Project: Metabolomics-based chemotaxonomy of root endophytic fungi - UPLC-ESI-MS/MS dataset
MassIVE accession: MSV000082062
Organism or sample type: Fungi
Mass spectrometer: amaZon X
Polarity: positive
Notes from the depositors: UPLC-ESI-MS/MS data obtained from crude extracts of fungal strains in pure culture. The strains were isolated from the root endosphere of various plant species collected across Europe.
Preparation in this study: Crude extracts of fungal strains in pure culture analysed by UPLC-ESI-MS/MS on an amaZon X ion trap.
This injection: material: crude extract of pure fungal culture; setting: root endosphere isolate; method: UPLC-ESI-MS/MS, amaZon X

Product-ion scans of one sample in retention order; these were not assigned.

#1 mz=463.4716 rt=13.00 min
m/z (Th),Rel. Int.
194.1163,77
199.0353,9
248.9515,11
265.2404,9
275.1226,16
290.9701,9
293.1410,9
297.2051,9
302.3442,10
305.0864,9
306.1830,10
307.2274,10
330.1489,12
334.2577,9
351.1094,10
355.1628,100
356.1888,20
357.1934,39
403.2915,10
419.3402,17
421.3341,9
435.2975,13
437.3944,9
444.2768,22
445.0591,9
445.2437,22
446.3410,21
447.2819,37

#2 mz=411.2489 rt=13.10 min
m/z (Th),Rel. Int.
135.1042,8
159.1382,5
173.1031,8
191.1267,9
231.1105,7
243.1892,5
249.2252,8
251.1774,5
267.1440,15
269.2047,11
281.1970,6
283.0961,7
285.1838,19
286.1660,5
287.1781,5
295.2008,4
299.2077,5
309.1761,9
323.2292,8
325.1711,5
327.2060,9
353.2134,5
375.2266,10
379.2658,15
391.2850,13
392.2921,17
393.2842,100
394.2496,14

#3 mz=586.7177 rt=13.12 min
m/z (Th),Rel. Int.
226.2268,8
255.1159,5
268.2578,15
270.3032,49
271.3154,8
291.1786,6
320.2964,9
328.3511,22
329.2803,8
342.2635,16
474.2571,6
508.4951,23
508.6980,9
509.4053,10
526.4783,71
527.4639,24
540.2052,6
544.2837,5
547.3275,7
549.4147,5
550.5729,6
551.2816,11
552.4032,7
567.4266,7
568.4993,100
569.4988,41
570.3453,10
571.4910,5

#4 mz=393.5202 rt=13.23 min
m/z (Th),Rel. Int.
155.0950,45
159.1010,22
171.1179,12
173.1103,100
181.0669,10
195.0561,13
199.1240,10
207.1378,12
213.1257,50
225.1595,11
227.1465,11
239.1381,14
241.1314,10
249.1604,24
250.1837,9
251.1284,10
253.1960,11
267.1115,23
268.1478,29
269.2130,11
277.1390,9
309.2095,17
323.2511,16
365.2817,99
366.2868,30
374.2081,13
375.2334,44
376.2512,16

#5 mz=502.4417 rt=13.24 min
m/z (Th),Rel. Int.
166.1308,2
439.3477,2
456.4112,5
457.2583,10
458.1774,3
483.2802,3
484.3512,100
485.3148,33
486.3573,6
500.4926,2

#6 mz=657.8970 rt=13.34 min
m/z (Th),Rel. Int.
264.2986,4
265.2543,7
282.3013,4
294.2654,7
300.3040,15
301.1855,3
312.3324,5
328.3462,3
330.2758,4
339.3282,5
340.3640,3
351.3032,3
358.2368,5
376.2980,2
381.3168,31
382.2994,8
383.2585,5
399.2943,9
585.5273,4
591.4703,5
603.5367,12
604.4700,3
621.5172,34
622.6055,16
623.4828,4
639.5383,100
640.5140,41
641.4942,12

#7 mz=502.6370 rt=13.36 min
m/z (Th),Rel. Int.
245.1775,7
305.1697,7
309.2103,8
315.2424,7
316.2240,8
318.1718,5
330.2948,6
331.2729,100
332.2025,29
337.0532,6
428.3140,6
443.2439,5
445.2851,6
446.1487,6
456.3225,7
457.2362,19
458.4265,17
459.3595,5
461.2088,32
467.4552,6
469.1347,5
483.1744,35
483.4093,25
484.3636,78
485.2750,41
486.4201,12
486.9617,7
487.5575,7

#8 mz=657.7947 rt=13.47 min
m/z (Th),Rel. Int.
265.0826,3
300.2204,4
301.1921,3
313.2570,6
330.2335,3
357.0424,4
357.2699,7
358.0024,3
375.2560,4
381.2444,6
398.3230,4
399.3676,8
400.3898,6
415.2114,10
416.2617,2
551.4150,3
595.3566,4
597.3302,3
603.4587,3
621.4690,12
622.5982,4
637.5856,2
638.3941,4
638.6838,3
639.4350,100
640.0436,11
640.4500,40
641.3856,8

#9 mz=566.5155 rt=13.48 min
m/z (Th),Rel. Int.
285.1135,6
321.3384,4
327.0546,5
340.2104,3
341.3134,100
342.2402,15
343.3215,4
359.2562,8
359.6502,3
361.0218,3
366.1380,5
385.7326,3
386.1929,4
387.2308,79
387.7242,88
388.2150,52
388.7103,19
389.1870,4
391.0529,3
393.7092,3
415.2216,4
421.2222,3
507.1593,11
509.3251,10
537.4368,4
547.3925,4
550.3716,4
551.3561,28

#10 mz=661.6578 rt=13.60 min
m/z (Th),Rel. Int.
241.0214,30
336.1476,28
405.1691,62
406.2671,31
407.1892,31
487.3093,26
489.3340,94
549.2876,57
551.2788,71
575.0546,23
587.4861,26
605.3358,42
607.3120,100
614.1337,24
616.2366,48
617.2881,23
624.3408,28
625.5003,43
626.4169,24
636.2957,28
639.5018,24
641.4926,55
643.1064,40
643.4287,40
644.2958,49
645.4207,29
650.3949,22
659.4797,55

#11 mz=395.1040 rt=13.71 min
m/z (Th),Rel. Int.
173.1563,7
197.1321,6
199.1339,6
209.1104,7
211.1483,7
237.2080,7
241.1081,8
251.1678,34
253.2037,11
265.1373,8
267.1805,11
268.1516,40
269.1438,41
270.1111,12
271.1742,12
279.1431,5
293.1846,40
294.2745,12
297.1873,7
307.2567,29
311.2101,100
312.1998,20
325.2054,24
335.2984,9
337.2538,6
375.2958,7
377.2454,79
378.3117,30

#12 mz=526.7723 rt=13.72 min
m/z (Th),Rel. Int.
270.2637,100
271.3146,27
282.2545,6
283.2692,4
300.2767,17
508.4918,14
509.5281,3

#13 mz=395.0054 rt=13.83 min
m/z (Th),Rel. Int.
173.0910,7
185.1060,7
199.1664,14
201.1379,7
211.1594,7
213.0879,8
237.2547,9
241.0905,7
251.1479,28
253.1346,9
267.1530,15
268.1646,36
269.1837,33
270.2083,7
271.1890,10
283.2972,13
293.1991,36
295.2751,7
297.2035,7
307.2220,16
311.2121,70
325.2124,16
335.1820,8
337.2842,7
375.2508,14
377.2921,100
378.3712,10
393.1207,7

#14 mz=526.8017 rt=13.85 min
m/z (Th),Rel. Int.
270.2764,100
271.3045,16
282.2631,8
283.1796,3
300.2461,15
327.2274,9
393.2496,2
408.1832,3
447.2273,13
453.2120,3
459.2015,4
461.2194,7
462.8657,3
479.1703,5
482.2711,4
483.2655,3
483.6672,3
484.2523,9
485.2635,3
486.1530,3
495.2986,3
507.2699,2
507.8412,3
508.4166,12
508.6684,4
509.4799,9
510.5594,2
525.2106,9

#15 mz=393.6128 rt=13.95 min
m/z (Th),Rel. Int.
149.0437,58
150.0541,14
167.1023,12
259.7977,3
260.0330,2
260.3073,2
260.9750,6
268.1314,3
279.0522,37
279.8965,6
281.1431,100
282.1406,17
375.2033,4
376.1971,2

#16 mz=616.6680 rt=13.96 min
m/z (Th),Rel. Int.
300.3447,17
301.3463,6
311.2096,6
318.0798,5
319.2450,23
320.2297,84
321.2706,16
331.1575,50
332.1249,13
333.0858,6
342.2973,12
360.3457,100
361.3019,19
362.2912,9
393.2340,16
480.4677,7
527.2861,6
531.3879,7
569.3663,11
571.1382,8
574.0190,7
579.5846,8
581.4073,6
598.5374,34
599.2117,7
599.5487,10
600.4658,14
606.2408,7

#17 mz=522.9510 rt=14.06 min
m/z (Th),Rel. Int.
268.2607,4
270.3362,84
296.3502,2
298.3531,100
299.3625,20

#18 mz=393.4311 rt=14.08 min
m/z (Th),Rel. Int.
148.9927,36
150.0607,20
157.1212,15
159.1972,13
167.1020,11
199.1343,11
211.1080,11
215.2629,12
226.0799,10
227.1274,12
249.0850,11
251.1906,13
257.2408,10
265.2452,26
267.2516,31
268.1618,59
269.1741,47
279.9819,10
281.1506,100
282.1158,17
293.1519,28
309.1467,16
311.1823,27
323.2031,11
336.2685,11
365.2941,15
375.3385,18
377.2366,32

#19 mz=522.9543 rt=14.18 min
m/z (Th),Rel. Int.
255.1422,4
268.2727,5
270.3388,53
296.3333,5
298.3493,100
299.3508,15
308.0563,2
321.2962,3
351.2330,3
352.2470,2
377.2634,3
394.7097,4
409.0954,2
420.2578,4
434.1469,2
437.2031,3
461.3242,3
466.1031,3
477.4783,3
478.3935,3
481.0869,2
501.2233,2
503.3264,4
504.4959,5
505.2571,4
506.1788,3
506.3887,2
518.0181,5

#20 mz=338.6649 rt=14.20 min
m/z (Th),Rel. Int.
109.1503,6
111.1472,7
123.0742,4
125.1293,7
135.1277,11
139.0932,4
149.1194,13
163.1834,9
177.1560,13
184.0811,4
186.2033,5
191.1659,6
198.1920,6
205.1775,7
207.1734,4
219.1855,6
226.1160,4
233.1980,11
240.2164,14
247.1491,4
254.1915,4
265.1368,5
268.2899,8
282.3178,11
303.3014,88
304.2496,17
321.3008,100
322.2584,31

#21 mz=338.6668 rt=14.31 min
m/z (Th),Rel. Int.
121.1192,4
123.1648,10
135.1064,9
137.1729,4
139.1284,4
149.0985,11
151.0051,3
163.1405,11
169.1668,5
181.0179,4
183.1830,4
195.0161,4
205.2583,3
212.9890,6
215.0531,3
225.0806,3
233.2814,5
247.2126,5
254.2119,11
263.1727,4
282.2544,3
295.6804,5
296.3055,6
303.2780,79
304.3497,12
309.0852,3
319.1886,6
321.3076,100

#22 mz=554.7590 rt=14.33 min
m/z (Th),Rel. Int.
270.2905,15
282.3293,10
284.3043,8
298.3016,100
299.3272,21
300.2953,18
301.3068,3
310.3849,3
313.1820,5
314.2703,2
327.1105,2
536.4790,7
537.3866,3
552.6552,16

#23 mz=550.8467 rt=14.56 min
m/z (Th),Rel. Int.
237.0004,4
297.1388,9
298.3656,100
299.3015,23
313.2271,10
334.3256,5
341.1937,5
343.2062,35
357.2161,6
379.2575,4
393.1371,18
394.1882,5
405.2469,4
419.2645,5
425.2135,8
439.3885,6
465.2415,6
488.2930,5
491.3583,12
492.3690,4
505.3463,10
507.3204,8
531.4127,10
532.3179,6
532.4890,4
533.2060,10
534.5705,5
535.3277,41

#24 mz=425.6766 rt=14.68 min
m/z (Th),Rel. Int.
152.0531,42
163.1671,48
189.1470,37
202.9034,42
226.2631,42
243.2723,90
245.0839,30
247.1545,52
265.1647,45
275.1295,50
294.2720,44
297.1217,30
302.2094,33
326.0386,33
365.1679,50
366.2798,52
370.8343,37
379.2274,100
380.3695,47
381.1823,90
389.2757,79
390.3599,44
407.2011,94
407.3700,54
407.8069,48
408.3300,71
409.1802,54
409.3974,30

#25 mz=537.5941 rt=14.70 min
m/z (Th),Rel. Int.
197.0814,19
213.0553,4
255.1396,100
256.1777,10
257.0786,3
297.1607,2
391.2953,3
447.5484,2
475.2433,2
479.4535,3
491.3754,15
492.3904,6
518.2838,3
520.4553,6

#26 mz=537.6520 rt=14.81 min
m/z (Th),Rel. Int.
197.1251,9
213.1357,8
255.1259,100
256.1385,13
286.2545,2
297.1193,6
331.1219,3
381.2028,3
425.0849,2
479.3041,5
491.0169,4
491.4309,3
492.3792,4
497.0583,4
497.2597,11
520.4690,4
521.4344,3

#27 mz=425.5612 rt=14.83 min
m/z (Th),Rel. Int.
163.1725,9
238.9131,7
239.2606,14
244.2024,11
267.0895,7
269.2869,11
282.2353,11
284.2948,11
291.1708,10
299.1295,12
301.1673,9
309.0707,8
312.2928,13
325.1071,10
341.2396,8
355.2262,7
365.2039,16
367.3681,11
382.2198,9
382.4369,10
389.3312,22
390.3009,10
394.3402,14
395.2751,7
406.2282,37
407.2693,100
408.2484,24
414.7654,8

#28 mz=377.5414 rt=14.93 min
m/z (Th),Rel. Int.
107.1272,6
129.0974,9
131.0157,5
142.1441,5
143.0670,4
144.1362,5
157.1563,65
158.1361,8
159.1630,84
160.1677,9
171.1099,100
172.0875,12
183.0955,8
185.1073,13
196.0822,4
197.1247,28
198.2190,4
199.1273,12
211.1194,9
213.1806,5
223.0702,7
225.0701,6
237.1238,7
251.1756,16
252.1907,8
253.1620,38
293.1985,10
307.2070,6

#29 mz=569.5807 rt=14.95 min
m/z (Th),Rel. Int.
213.0689,4
255.1585,30
256.1465,4
271.1426,19
312.3080,6
313.1665,100
314.1489,18
371.2001,2
550.3877,2
552.3893,3

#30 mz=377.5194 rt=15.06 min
m/z (Th),Rel. Int.
155.1334,8
157.1191,19
159.0915,7
171.0735,14
183.2234,8
185.1515,6
197.1396,17
199.1131,8
209.1583,10
211.1205,8
213.1925,8
223.1986,5
225.1840,5
227.1092,8
237.1540,10
249.2283,8
250.1221,7
251.1656,52
252.2057,13
253.1775,28
265.1890,9
269.2609,5
283.1927,11
293.1939,100
294.2425,19
297.2294,13
307.2074,22
308.1749,6

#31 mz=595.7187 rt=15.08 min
m/z (Th),Rel. Int.
255.1289,21
256.1524,3
271.1398,18
272.1432,2
273.2435,2
313.1635,100
314.1497,17
340.4164,6
479.2999,2
483.4053,3
506.3677,6
537.3685,2
550.2502,3
576.3584,2

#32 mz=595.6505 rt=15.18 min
m/z (Th),Rel. Int.
185.1377,4
213.0406,3
255.1396,20
271.1500,15
272.1815,6
298.3635,2
313.1910,100
314.1892,13
315.1885,4
340.1674,3
341.0652,4
341.3499,5
344.2597,2
367.2142,2
372.2233,3
443.8967,2
449.3189,3
506.4205,2
509.0414,3
534.3712,3
545.6469,5
551.3340,4
552.5872,2
576.3654,3
577.3097,3
578.2740,4
578.7740,3
579.0565,3

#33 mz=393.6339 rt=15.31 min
m/z (Th),Rel. Int.
173.0945,3
199.1056,9
207.0818,2
209.1313,2
211.1242,6
213.1181,4
215.1441,3
225.1246,3
226.2121,3
241.1113,3
249.1749,3
251.1295,8
253.1129,3
265.2334,3
267.1848,24
268.1750,100
269.1797,38
270.1485,7
283.2077,8
291.1710,4
309.2155,6
323.2117,4
335.2779,15
336.3586,3

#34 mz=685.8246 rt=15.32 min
m/z (Th),Rel. Int.
290.9910,51
349.2097,100
356.3032,83
383.2406,84
405.2100,42
428.2357,7
429.8639,18
430.3660,32
491.3656,22
501.6953,53
513.3018,19
515.2705,24
515.5240,81
556.4590,31
571.2095,23
586.4279,100
616.5223,41
621.3655,97
624.0847,70
668.3342,76
683.3972,86

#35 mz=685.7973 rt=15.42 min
m/z (Th),Rel. Int.
366.1951,23
372.2388,24
386.3028,15
405.1183,18
405.8659,30
410.2408,22
420.9365,14
426.2406,34
427.2228,31
428.2855,29
489.3683,17
515.2104,20
515.3967,24
540.2858,23
611.3525,15
617.2088,14
622.0843,34
623.4286,32
624.0217,21
641.4282,28
647.4926,20
651.1154,14
667.1314,19
667.3065,18
668.3655,15
681.8655,15
682.8344,39
683.3333,100

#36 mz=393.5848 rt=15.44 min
m/z (Th),Rel. Int.
171.1053,5
185.1371,3
199.1415,7
211.1367,9
212.0913,3
213.0781,4
227.2392,4
239.1858,3
241.1495,3
249.1294,3
251.1528,8
252.0588,3
265.1809,4
267.1656,17
268.1718,100
269.1591,29
270.1907,6
281.2377,2
283.3067,3
291.1824,3
305.1870,3
309.1111,5
323.2246,5
335.2914,14
336.2266,5
375.2397,6
376.3011,3
377.2507,3

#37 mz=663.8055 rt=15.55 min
m/z (Th),Rel. Int.
336.1019,2
411.2940,12
489.3838,2
490.3688,2
495.2758,9
495.4428,2
496.2465,3
497.2563,3
549.2839,4
551.2640,56
552.2433,23
553.2486,3
607.3168,100
608.3037,44
608.9321,2
609.3467,4
616.3278,3
661.4368,3

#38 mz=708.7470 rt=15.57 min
m/z (Th),Rel. Int.
429.2850,2
607.3311,25
608.3094,10
663.4077,100
663.8620,3
664.3395,44
665.3154,3
707.1162,2

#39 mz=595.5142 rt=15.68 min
m/z (Th),Rel. Int.
255.1638,8
285.1554,12
300.3124,12
313.1422,8
318.2151,10
338.3036,8
340.3342,21
342.2617,10
353.2252,9
354.1671,10
367.2656,17
368.2842,17
387.1503,10
447.2043,8
465.3418,9
483.3539,15
484.5023,12
509.1539,27
520.4257,10
548.3610,8
553.2293,13
558.4989,10
576.4149,31
577.2971,40
578.1077,11
578.4583,17
579.2191,11
593.4358,100

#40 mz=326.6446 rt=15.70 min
m/z (Th),Rel. Int.
172.1334,3
184.2056,7
186.2215,100
187.2365,15
239.0085,2
285.1790,2
294.2079,2
307.3544,2
309.2498,3
310.3342,2

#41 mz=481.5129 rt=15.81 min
m/z (Th),Rel. Int.
325.1703,11
326.1760,2
355.1745,100
356.1672,20
357.2336,3
453.2538,3
463.2843,3

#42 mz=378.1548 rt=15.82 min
m/z (Th),Rel. Int.
157.1054,85
159.1607,96
171.1123,73
172.0834,19
173.1185,22
183.0872,31
185.1207,26
197.1147,40
199.1710,46
209.1152,21
211.1366,26
213.1697,38
227.1882,19
237.2293,18
239.1630,20
251.1260,26
252.2161,11
253.1882,100
254.1748,32
255.1859,12
267.1860,32
269.2390,25
279.1146,16
281.1335,20
293.1197,38
295.2073,42
309.2389,67
333.1714,18

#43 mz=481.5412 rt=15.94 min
m/z (Th),Rel. Int.
139.0560,2
217.0804,3
239.0853,10
240.1503,4
251.0936,2
283.2089,26
325.1778,19
326.2928,4
341.2622,2
353.1173,2
355.1970,100
356.2193,21
371.0457,2
435.2492,3
453.2266,5
463.3265,6
464.2493,3
464.9871,3
465.2684,9

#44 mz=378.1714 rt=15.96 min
m/z (Th),Rel. Int.
131.0758,16
151.0828,22
155.1007,16
157.0652,59
159.0831,64
171.1175,77
185.1141,24
195.1608,26
196.1318,14
197.1050,32
199.1397,33
211.1193,18
223.1791,23
225.0562,20
239.1276,21
251.1693,57
252.2090,28
253.1822,84
269.2282,15
279.1667,17
291.1462,15
293.2279,100
294.3060,16
295.2018,34
296.2123,24
297.1708,21
307.2576,18
309.2672,28

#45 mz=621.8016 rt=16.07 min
m/z (Th),Rel. Int.
264.2719,11
277.1312,10
295.1157,11
313.1460,15
325.3083,25
326.2916,10
328.7430,8
341.0634,14
352.3436,13
366.4249,100
367.2707,76
385.2659,9
395.4098,9
396.2847,15
401.3075,8
407.0530,12
449.2422,13
453.2874,13
476.3715,25
477.5603,10
577.4426,22
579.2718,8
594.2405,9
602.4359,9
603.2976,29
604.3721,8
605.3624,16
619.4534,11

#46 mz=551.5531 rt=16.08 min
m/z (Th),Rel. Int.
195.0966,13
237.1257,16
253.0842,23
269.2100,13
295.1890,96
296.1611,13
298.2430,100
299.1798,16
313.3242,13
323.1605,14
324.2659,13
343.1928,49
393.1005,52
394.2068,19
423.4506,21
424.3048,12
425.1907,18
427.3020,18
465.1589,44
485.5550,14
492.4904,17
507.3744,14
509.3203,90
532.2905,18
534.3248,25
535.4304,12
540.5219,14
549.5443,38

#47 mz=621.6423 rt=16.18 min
m/z (Th),Rel. Int.
300.2333,7
322.1471,5
323.3170,5
325.2518,13
336.2649,5
365.1436,5
366.3604,100
367.4034,32
368.2715,8
369.2058,5
395.2195,6
396.2992,9
435.3283,6
454.7301,5
464.2989,7
476.5109,27
504.3977,6
511.3685,7
576.2504,6
585.4926,5
591.5438,6
601.9285,7
602.3470,12
603.3800,13
604.5305,11
605.5171,11
613.1074,8
619.5353,13

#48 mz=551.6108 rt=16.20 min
m/z (Th),Rel. Int.
165.1779,12
277.1777,11
286.1467,15
295.1488,35
296.3050,12
298.2151,100
299.2296,12
344.2267,18
391.3034,11
393.2339,13
395.4296,13
398.2092,10
407.1789,13
409.2109,11
425.1813,21
449.2092,12
464.7813,11
465.2676,19
467.2913,13
468.1150,15
478.2119,11
491.4330,12
493.3398,17
509.3339,36
510.2856,14
532.4312,17
533.2036,35
549.4016,22

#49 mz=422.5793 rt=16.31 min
m/z (Th),Rel. Int.
120.0619,4
134.1132,88
135.1214,5
148.1132,17
149.1715,3
162.1889,5
195.1075,14
196.0876,5
210.1898,3
260.2060,4
274.2702,10
294.2426,6
296.1737,21
297.2610,4
308.2836,4
322.2352,13
323.3002,3
336.2738,100
337.2679,57
338.3046,11
350.2895,10
364.2200,6
376.6914,4
376.9595,3
377.1771,7
378.2463,3
379.3687,3
420.3423,3

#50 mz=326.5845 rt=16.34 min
m/z (Th),Rel. Int.
107.9804,50
126.1043,76
159.0001,100
166.9895,33
184.1424,35
207.9908,94
233.0145,53
240.7343,51
244.2092,43
245.1781,52
250.0528,36
251.1199,76
259.1465,47
259.7106,53
281.9904,34
282.2639,43
283.1779,32
290.1780,36
299.0531,42
307.1815,70
308.2215,55
309.3394,41
310.7405,35
313.1470,39
321.2092,44

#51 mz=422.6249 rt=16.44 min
m/z (Th),Rel. Int.
134.1159,56
135.1448,9
148.1535,13
162.1701,2
195.1196,3
295.3356,2
296.2642,10
297.1952,3
312.1448,4
322.2934,16
323.3790,3
336.2615,100
337.2510,53
338.2656,11
350.2919,17
351.2021,6
365.2084,3
376.2141,2
378.3701,2
379.2820,2
